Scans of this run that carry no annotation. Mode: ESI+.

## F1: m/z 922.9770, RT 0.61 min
229.9225 12
247.9322 28
250.9094 16
317.9386 7
319.9316 14
320.9159 8
321.9300 12
341.9382 8
431.9553 8
433.9510 22
453.9433 17
543.9552 10
545.9496 9
565.9617 26
566.9536 7
657.9617 10
675.9811 8
677.9766 86
678.9838 14
789.9250 9
789.9883 100
790.9937 10

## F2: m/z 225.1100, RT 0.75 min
105.0711 13
113.9605 9
119.0460 5
126.0542 4
128.0716 4
159.0966 7
160.0560 5
163.0797 7
175.0050 4
189.1349 6
197.0491 5
202.9950 5
203.0158 6
203.9930 5
206.0791 5
206.1230 5
207.0325 5
207.0608 5
207.0942 7
207.1267 8
208.9944 8
225.1102 100

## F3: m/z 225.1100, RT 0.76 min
79.0528 5
105.0347 13
135.0773 6
136.0717 6
139.0816 5
141.9551 6
146.0459 5
148.9946 6
150.9821 5
154.0769 8
155.0334 12
161.0620 6
168.0329 6
170.0398 6
179.1239 6
195.0054 6
207.0605 8
208.1349 7
209.0662 5
209.1551 6
212.9873 7
225.1095 100

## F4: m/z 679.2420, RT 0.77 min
337.1072 53
338.1101 25
365.1363 100
366.1393 16

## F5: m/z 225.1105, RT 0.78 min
81.0715 7
105.0353 12
111.0781 10
149.0624 8
150.9855 13
152.0780 10
153.1254 8
156.9962 9
161.1019 7
166.9352 7
170.0066 7
184.0916 8
187.0919 7
189.1284 12
198.0234 12
203.0251 7
205.0319 7
206.0796 20
207.1464 7
208.0491 7
221.0240 7
225.1089 100

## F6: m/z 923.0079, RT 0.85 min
229.9217 5
245.9378 8
247.9329 13
250.9136 13
319.9370 9
321.9292 15
341.9337 12
431.9406 4
433.9419 5
451.9559 4
453.9553 12
454.9337 9
543.9675 6
563.9736 8
565.9600 9
635.9683 4
675.9969 6
677.9775 38
678.9734 9
789.9922 52
790.9859 8
923.0157 100

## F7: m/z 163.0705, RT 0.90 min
81.0718 12
102.9538 15
105.0341 100
117.0908 20
118.9798 11
131.0376 20
135.0524 16
135.9935 12
149.0360 16
161.0483 15

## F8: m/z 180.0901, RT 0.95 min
118.0436 8
121.1009 6
125.0992 6
130.0298 8
136.0661 6
144.0643 9
147.0363 7
151.0716 14
162.1009 6
163.9099 8
171.0859 100
173.1116 6
180.0921 50

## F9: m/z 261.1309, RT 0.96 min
107.0828 2
111.0462 2
125.0980 3
143.1073 12
162.0815 4
167.0696 2
171.0863 7
177.0200 2
180.0926 42
181.0309 2
182.0904 4
184.0431 2
190.0074 2
191.0006 2
196.0168 2
199.0706 5
199.0958 2
217.0707 6
237.0257 2
243.0272 4
253.0920 2
261.1286 100

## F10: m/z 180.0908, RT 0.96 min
104.0098 6
118.0478 16
125.0848 5
126.0946 6
131.0403 9
133.1055 7
143.1049 5
145.0161 5
151.0685 6
155.0187 4
157.9798 5
158.8967 5
159.0585 5
162.0714 16
165.0467 8
171.0864 36
176.9225 8
180.0910 100

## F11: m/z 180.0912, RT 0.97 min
97.1030 5
118.0520 8
143.1046 10
146.0553 4
158.9921 4
162.0820 7
168.0596 7
171.0860 92
180.0904 100

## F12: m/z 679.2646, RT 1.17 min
337.1036 45
338.1036 8
365.1351 100
366.1385 28
367.1367 5

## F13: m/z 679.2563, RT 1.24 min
337.0597 7
337.1043 65
338.1067 5
339.1057 5
365.1360 100
366.1391 25
367.1355 5

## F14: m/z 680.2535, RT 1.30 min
337.1046 56
338.1079 18
365.1357 100
366.1397 22

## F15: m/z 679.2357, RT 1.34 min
337.1029 61
338.1053 15
365.0597 7
365.0886 8
365.1374 100
366.1383 31
368.1143 4

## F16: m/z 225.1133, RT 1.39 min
126.0564 76
149.0634 43
150.9804 62
152.0370 57
154.9377 65
159.9634 70
178.9921 51
181.0892 51
183.8026 100
200.9525 57
206.0078 62
208.0928 62
211.0888 43
211.9296 87

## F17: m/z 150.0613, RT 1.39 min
84.9579 8
95.0458 9
105.0331 100
106.0344 6
150.0622 81

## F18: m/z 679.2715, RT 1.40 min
337.1041 50
338.1115 7
365.1354 100
366.1411 23

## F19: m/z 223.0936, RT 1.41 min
105.0342 30
124.9389 5
140.9658 6
156.0701 8
162.0537 6
163.0245 5
167.1070 6
172.9497 9
178.9978 5
181.9778 6
189.0605 7
198.9365 10
198.9608 11
199.0193 7
204.0551 9
207.0817 7
215.0044 6
215.0233 5
217.0258 6
218.9324 7
223.0918 100

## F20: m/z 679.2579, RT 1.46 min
337.1044 65
338.1111 19
365.1369 100
366.1363 33

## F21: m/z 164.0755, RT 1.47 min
102.0252 36
105.0355 100
105.9342 49
106.8630 42
112.0010 36
116.9523 30
116.9667 33
131.0480 49
135.0804 27
141.0794 37
164.0771 98

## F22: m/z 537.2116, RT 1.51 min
225.1079 14
337.1054 100
338.1086 13
339.1131 5
365.1302 7

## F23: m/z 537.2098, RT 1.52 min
223.0965 5
225.1092 16
337.1062 100
338.1146 14
339.1019 5

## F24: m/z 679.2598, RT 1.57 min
163.0732 4
337.1054 61
338.1053 7
339.1071 4
365.1357 100
366.1428 21

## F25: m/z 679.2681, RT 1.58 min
337.1048 52
338.0658 5
338.1135 15
365.1348 100
366.1375 24

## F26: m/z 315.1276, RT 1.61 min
105.0324 15
149.0596 100
150.0605 11

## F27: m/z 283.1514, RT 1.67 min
84.9614 5
85.0636 7
135.1200 5
158.0352 5
165.0376 5
194.9736 6
207.1063 7
212.9217 6
225.1069 5
239.0159 6
239.0531 6
239.1286 5
241.0013 8
257.0681 6
258.9178 6
260.9696 5
261.0634 8
264.1281 9
265.1389 5
267.0569 7
273.0664 6
283.1521 100

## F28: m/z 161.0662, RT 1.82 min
97.0307 5
97.9710 6
97.9910 9
105.0345 7
125.0643 8
131.0585 7
132.9604 6
138.0358 9
139.0516 34
148.0566 15
149.0522 9
161.0655 100

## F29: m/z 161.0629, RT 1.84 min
115.9866 5
116.9666 7
118.9616 3
119.0036 8
128.0401 6
129.0390 5
133.0539 9
133.0987 7
139.0520 18
141.0251 7
141.9580 4
148.0551 15
151.0538 5
155.0370 4
158.0590 5
159.0592 7
161.0640 100

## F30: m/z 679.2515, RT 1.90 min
337.1060 47
338.1079 12
339.1084 4
365.1343 100
366.1392 27

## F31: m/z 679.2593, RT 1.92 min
337.1038 63
338.1078 17
339.1111 5
365.1361 100
366.1373 19

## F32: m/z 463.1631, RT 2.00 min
122.0734 13
123.0780 25
149.0619 6
163.0751 10
192.1417 7
201.0720 7
208.7620 8
211.0904 7
251.1310 12
260.1629 9
267.8152 9
287.0493 7
296.1472 10
301.1342 8
315.0580 7
344.1009 7
366.1317 7
367.1245 7
376.9705 10
391.0286 10
420.9974 7
463.1634 100

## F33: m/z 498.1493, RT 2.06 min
87.0456 11
133.0481 9
153.0552 27
170.0542 9
185.0794 100
186.0873 10
194.0522 5
197.0812 7
209.0811 7
219.0174 5
227.0911 9
268.0719 7
281.1010 16
299.1140 6
301.0581 6
317.1230 10
329.1261 5
337.1068 7
351.0986 5
403.0954 7
453.1303 6
498.1508 41

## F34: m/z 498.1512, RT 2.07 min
115.0399 8
133.0498 27
153.0557 19
154.0626 12
185.0813 100
186.0857 18
187.0564 6
200.0772 7
209.0819 10
227.0888 12
237.0254 7
251.1262 14
268.0716 8
275.0736 7
279.0806 7
281.0966 12
311.1188 8
317.1167 8
337.0992 9
351.1094 8
403.1155 7
498.1483 52

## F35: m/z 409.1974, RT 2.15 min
143.0971 21
149.0605 31
163.0795 19
169.9959 19
184.0750 17
185.1291 21
185.1526 17
229.1177 25
278.1616 34
285.0670 30
302.2079 17
317.6965 18
318.9247 17
320.1958 16
321.1230 25
332.1266 18
343.1227 16
391.1894 100
400.1483 20
407.0331 18
407.1121 21
407.1859 37

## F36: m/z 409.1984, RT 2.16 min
122.0643 5
139.0428 6
164.0831 4
183.0609 5
187.0838 5
195.0872 4
197.1182 4
222.1556 4
234.0820 5
234.1496 4
246.0852 5
251.0907 5
292.1122 4
315.1336 5
327.0956 5
328.1811 5
337.1714 6
355.8057 5
371.0925 4
391.1978 20
392.1913 5
409.2016 100

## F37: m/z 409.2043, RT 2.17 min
135.1022 5
176.9447 4
181.0358 4
188.1219 4
215.0298 4
225.1543 3
227.0849 4
241.1415 5
250.1119 4
254.1085 5
281.0862 5
291.3446 4
298.1172 5
323.0895 4
342.1791 4
345.0796 4
347.1737 4
381.4369 4
391.2001 27
391.2521 4
392.1935 7
409.2055 100

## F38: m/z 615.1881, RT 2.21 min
301.0726 13
337.1044 100
338.1049 18

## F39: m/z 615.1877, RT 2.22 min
301.0736 11
337.1054 100
338.1075 17

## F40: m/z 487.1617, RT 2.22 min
209.0766 60
210.0823 10
223.1100 4
243.9700 4
261.1067 6
279.1263 7
300.9926 5
301.0744 100
302.0765 19
321.1178 4
408.8814 4
423.0444 4
436.9907 4
467.2862 4

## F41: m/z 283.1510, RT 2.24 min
122.0720 7
125.0940 5
139.1498 4
178.9548 4
179.1857 4
180.1463 4
184.0983 4
189.0980 5
194.9606 4
206.0047 5
209.1235 6
214.9573 4
221.0633 4
223.0851 4
242.0303 4
265.1243 4
265.1450 6
266.1483 4
266.9720 4
281.0825 5
281.1332 9
283.1499 100

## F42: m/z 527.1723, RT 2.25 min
88.0857 6
185.0362 6
210.9478 6
211.0959 8
220.0695 8
223.0766 7
267.1625 8
282.1269 8
292.9829 7
300.0653 9
316.9578 8
319.1644 7
322.6793 6
325.1326 7
329.0795 13
333.1372 6
337.0941 9
338.1104 6
339.1135 9
439.1371 6
465.1771 13
527.1693 100

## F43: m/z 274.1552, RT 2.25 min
90.9771 6
99.0394 7
100.0773 9
130.0669 6
133.0507 8
149.0141 7
169.1365 9
174.0963 7
193.0705 9
195.0530 7
195.1391 7
201.0999 8
202.0601 11
202.0824 8
203.0666 7
209.0473 7
219.0165 7
223.0654 11
226.0676 8
241.1563 10
246.9998 8
274.1562 100

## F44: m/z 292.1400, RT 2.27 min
95.0494 4
105.0345 5
109.0645 5
136.0589 8
162.1287 4
178.0715 12
190.0731 6
224.0777 100
225.0873 9
235.0509 4
236.0472 6
236.0796 47
245.1274 6
259.0583 6
265.0203 4
284.0859 4
287.0805 9
289.1215 4
292.1390 100

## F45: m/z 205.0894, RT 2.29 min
100.9887 6
105.0343 14
120.0773 5
129.9575 5
135.0674 5
147.0540 3
149.0509 5
151.1060 10
161.0636 10
163.0282 9
165.1159 6
178.9863 4
183.0761 15
189.0498 3
190.0476 4
195.0597 4
205.0918 100

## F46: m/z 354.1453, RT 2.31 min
130.0652 22
134.0603 10
150.0534 52
152.0723 31
163.0845 7
181.0974 7
188.0739 9
204.0828 10
207.0720 6
221.1084 10
225.0870 35
249.0992 17
263.1198 10
267.1115 14
275.1126 12
279.1154 12
281.1292 35
282.1282 7
292.1483 7
293.1266 15
310.1517 26
354.1445 100

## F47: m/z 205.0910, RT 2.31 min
107.0444 5
129.0221 9
135.0123 7
139.0554 8
144.1051 6
148.0530 7
149.0819 7
150.0918 8
152.0612 6
154.0274 6
156.0810 6
161.0707 10
168.0488 8
173.0489 6
183.0750 13
184.0907 5
187.1074 7
189.0440 11
195.0491 8
202.0684 7
205.0891 100

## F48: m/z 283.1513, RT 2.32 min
95.0920 2
105.0307 3
109.1003 3
123.0789 2
127.0763 2
127.1110 3
146.0747 3
156.0402 2
165.0877 2
174.0189 2
205.0395 3
223.9912 2
225.1125 4
241.1454 2
249.1344 2
259.0660 2
261.0648 2
262.0642 2
265.1422 3
279.0837 3
281.1353 6
283.1509 100

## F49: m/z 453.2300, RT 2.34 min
87.0417 5
141.0943 6
172.9540 6
173.1055 5
182.1156 6
205.0605 5
223.0382 6
238.1464 5
244.0733 6
250.0437 6
282.1402 6
288.1365 6
303.0955 9
305.0706 7
341.3116 6
373.1651 6
394.1443 6
403.1005 5
435.2184 27
436.2269 7
451.2181 11
453.2331 100

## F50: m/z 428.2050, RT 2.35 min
141.0622 10
149.0609 10
163.0816 10
184.0733 100
185.0748 18
187.1380 17
195.1190 11
201.0067 11
245.0740 12
246.0224 11
250.0179 11
255.0694 10
279.0877 10
281.1370 11
301.0981 11
303.1825 22
310.1233 12
372.0549 12
383.2787 13
406.8050 10
425.0920 13
428.2080 63

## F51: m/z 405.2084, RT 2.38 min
79.0530 5
160.9896 9
163.0421 6
163.0749 13
166.0770 5
167.0651 8
187.0827 4
221.0622 5
237.1113 5
241.0945 5
249.0903 6
256.1629 5
259.2352 4
269.0825 5
304.0920 6
304.1296 5
329.1557 7
343.1218 5
347.1660 31
348.1691 7
390.1837 6
405.2102 100

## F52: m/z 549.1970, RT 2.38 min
197.0131 6
225.0898 4
233.0786 11
260.0745 5
267.1582 12
307.1552 4
309.1267 4
323.1474 6
331.1187 4
337.1058 100
338.1095 19
364.0851 4
365.1311 11
407.0656 5
423.0938 5
526.9905 5
549.1916 31

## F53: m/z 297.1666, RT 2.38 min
85.0600 10
123.1155 9
129.0345 10
129.0509 11
131.0897 10
135.1173 11
142.0471 9
157.0821 8
166.0569 10
191.1723 13
196.0406 11
209.0320 10
215.0260 13
231.0629 12
233.0366 12
233.1579 11
250.1197 11
261.1441 10
267.1554 10
277.1107 12
281.1346 9
297.1700 100

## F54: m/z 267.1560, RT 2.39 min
84.9588 2
89.0579 2
155.0583 2
160.0620 2
161.0266 2
165.0908 2
175.1182 2
184.0711 2
193.0424 2
194.0397 2
195.0391 2
195.9277 2
197.0101 2
203.0788 2
204.0833 2
206.0833 3
209.1109 4
215.0222 2
223.1397 2
249.1110 2
264.0544 2
267.1566 100

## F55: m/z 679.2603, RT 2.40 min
337.1038 66
338.1096 13
365.1346 100
366.1374 21

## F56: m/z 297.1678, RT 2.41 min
142.1282 7
149.0919 6
151.0768 5
166.0101 5
166.0799 6
168.1409 5
179.0022 15
179.1220 5
193.1363 6
217.0975 6
223.1572 7
241.0795 8
245.0691 5
250.9475 8
266.1390 7
276.0425 6
276.0660 7
279.1045 7
279.1599 7
285.0598 6
295.1400 9
297.1703 100

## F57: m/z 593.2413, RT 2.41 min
173.0176 8
209.0253 10
215.0205 11
264.1577 8
279.1187 10
281.1385 42
282.1376 15
283.1494 37
297.1686 9
327.0202 9
337.1029 62
353.1932 8
365.1414 28
366.9802 10
375.1080 9
386.1546 8
413.1162 8
414.1923 8
459.2866 10
473.3026 12
567.6680 11
593.2395 100

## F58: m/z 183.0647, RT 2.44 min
77.0375 10
95.0482 57
98.9797 7
106.0271 6
113.9622 6
123.0434 100
125.0230 11
137.1028 6
138.0952 6
140.0473 40
141.0495 6
141.9589 9
142.0410 7
150.0463 7
155.0711 52
159.0685 6
159.9703 32
165.0480 6
173.1843 7
177.9907 7
181.0449 6
183.0673 97

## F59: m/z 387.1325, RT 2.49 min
93.0715 9
165.0969 10
173.1291 8
191.1423 10
195.0294 10
209.1541 14
211.1134 9
213.0454 49
215.0249 10
227.1582 10
231.0529 100
232.0610 10
247.0344 11
249.0325 16
249.0641 39
303.0857 13
317.0349 12
323.1588 9
360.7806 8
385.1872 10
385.2269 12
387.1329 88

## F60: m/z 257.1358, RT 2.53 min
83.0466 7
97.0639 7
100.0355 7
102.0900 8
126.9047 7
132.0785 9
150.8514 6
163.0764 6
164.0551 8
173.0338 9
198.1637 7
199.1539 7
201.0834 7
201.8237 7
206.9916 6
207.0566 6
225.0484 10
226.0604 8
233.0298 8
239.1611 7
242.0765 6
257.1359 100

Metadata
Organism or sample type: Homo sapiens
Instrument: maXis
Preparation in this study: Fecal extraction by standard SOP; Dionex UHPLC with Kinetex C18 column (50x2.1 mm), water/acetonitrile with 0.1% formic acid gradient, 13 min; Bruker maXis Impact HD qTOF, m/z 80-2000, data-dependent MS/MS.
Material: feces
Data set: Danone fermentation study
